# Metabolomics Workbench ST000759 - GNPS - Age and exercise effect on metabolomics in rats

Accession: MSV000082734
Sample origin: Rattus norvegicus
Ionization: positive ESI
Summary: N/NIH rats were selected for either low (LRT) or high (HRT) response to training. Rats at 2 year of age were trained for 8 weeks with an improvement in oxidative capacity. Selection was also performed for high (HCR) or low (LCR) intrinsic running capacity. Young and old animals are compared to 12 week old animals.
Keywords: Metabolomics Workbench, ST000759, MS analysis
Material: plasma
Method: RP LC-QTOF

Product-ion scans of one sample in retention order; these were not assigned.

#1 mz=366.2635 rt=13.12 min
88.1134	62
102.1293	1
185.0415	1
201.0461	11
203.0528	3
204.0571	2
223.1105	1
279.0939	100
283.1736	1
331.2622	1
366.2662	12

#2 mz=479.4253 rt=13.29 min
88.1136	100
89.1166	23

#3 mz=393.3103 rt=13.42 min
57.0730	3
71.0872	5
113.1336	3
121.0295	2
149.0236	100
150.0269	94
151.0285	59
167.0341	11
168.0373	12
169.0388	8
263.1552	3
280.1624	7
281.1659	10
332.9535	3

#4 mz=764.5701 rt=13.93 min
88.1139	1
102.1287	11
184.0732	1
413.2594	1
579.5360	10
764.5746	100

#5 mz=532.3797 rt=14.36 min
55.0211	2
89.0073	2
115.0215	3
133.0854	2
143.0163	27
161.0262	2
277.2155	4
329.2144	33
347.2229	2
403.2330	4
472.0560	2
515.3549	14
515.4135	100
532.3855	62

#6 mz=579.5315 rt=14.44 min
88.1151	2
413.2718	2
414.2723	1
415.2763	2
519.2774	2
519.3015	1
579.5342	100

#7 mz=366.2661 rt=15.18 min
88.1133	58
102.1304	1
201.0460	11
203.0539	2
204.0558	2
223.1059	1
279.0936	100
366.2645	15

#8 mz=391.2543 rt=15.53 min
57.0728	2
71.0877	3
113.1335	2
121.0290	2
149.0240	100
167.0344	12
261.1489	2
279.1600	7

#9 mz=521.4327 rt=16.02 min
59.0636	37
88.1143	51
102.1285	71
130.1573	36
131.1157	29
434.2610	27
461.1696	75
461.2355	55
461.2704	41
461.2840	27
461.3062	21
504.1983	100
504.3029	29
504.3251	57

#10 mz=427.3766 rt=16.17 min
88.1144	38
102.1280	24
139.1119	20
185.1179	96
262.9849	33
315.2531	16
323.0289	26
344.9825	36
367.0170	7
367.0595	26
367.1076	18
367.1404	15
367.1698	9
427.3789	100

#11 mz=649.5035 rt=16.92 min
88.1134	14
552.4880	2
562.4015	100
649.5071	27

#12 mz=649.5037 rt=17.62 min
88.1135	14
258.2499	1
259.1484	1
259.2791	1
477.2979	1
545.2480	1
552.4807	1
560.6323	2
562.4006	100
589.2908	3
589.3896	2
649.5015	34

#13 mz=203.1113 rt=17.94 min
70.0727	2
82.9995	100
84.0011	2
101.0096	80
111.0023	3
125.0422	2
128.9584	4
142.9421	2
143.0174	9
143.0550	95
161.0352	2
161.0669	4
161.0956	4
203.1118	49

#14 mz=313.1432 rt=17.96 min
91.0557	81
100.1128	1
101.0598	2
121.0284	2
149.0240	100
192.9022	2
205.0870	22
212.0916	2
239.0710	5
252.9986	5
253.0493	2
253.9066	1
295.0063	2
313.1434	45

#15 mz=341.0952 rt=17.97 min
88.1142	6
158.9035	20
165.0704	5
218.9599	8
220.9432	7
221.0589	7
228.1008	5
229.0390	8
236.9369	5
236.9708	8
265.0635	4
280.9749	6
296.9587	5
341.0932	100

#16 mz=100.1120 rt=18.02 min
53.0424	3
55.0577	100
83.0880	77
100.1146	77

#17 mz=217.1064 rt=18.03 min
54.9891	21
98.9760	100
100.1122	2
114.9145	3
118.0862	11
155.0692	13
156.9360	4
157.0169	66
158.9991	4
174.9366	8
175.9868	8
217.1056	60

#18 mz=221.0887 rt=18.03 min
82.9988	60
98.9770	63
100.9750	100
101.0092	49
101.9515	22
143.0245	33
143.0522	65
158.9991	28
161.0136	67
161.0360	72
203.0722	32
203.0877	16
203.1131	32
221.0854	41

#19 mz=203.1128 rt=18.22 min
82.9998	100
83.9972	3
101.0086	67
101.9504	6
102.0905	2
102.1024	3
111.0060	2
143.0199	14
143.0558	93
161.0664	8
161.0897	2
161.9705	3
203.1136	30

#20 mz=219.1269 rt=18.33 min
54.9886	6
71.9537	2
98.9765	100
158.9971	10
159.0332	39

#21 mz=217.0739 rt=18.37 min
54.9875	6
71.9543	2
98.9762	100
99.0123	1
111.0441	2
114.9181	7
138.9597	1
155.0731	3
157.0176	51
158.0116	3
158.9410	3
158.9938	2
159.0364	5
173.0801	2
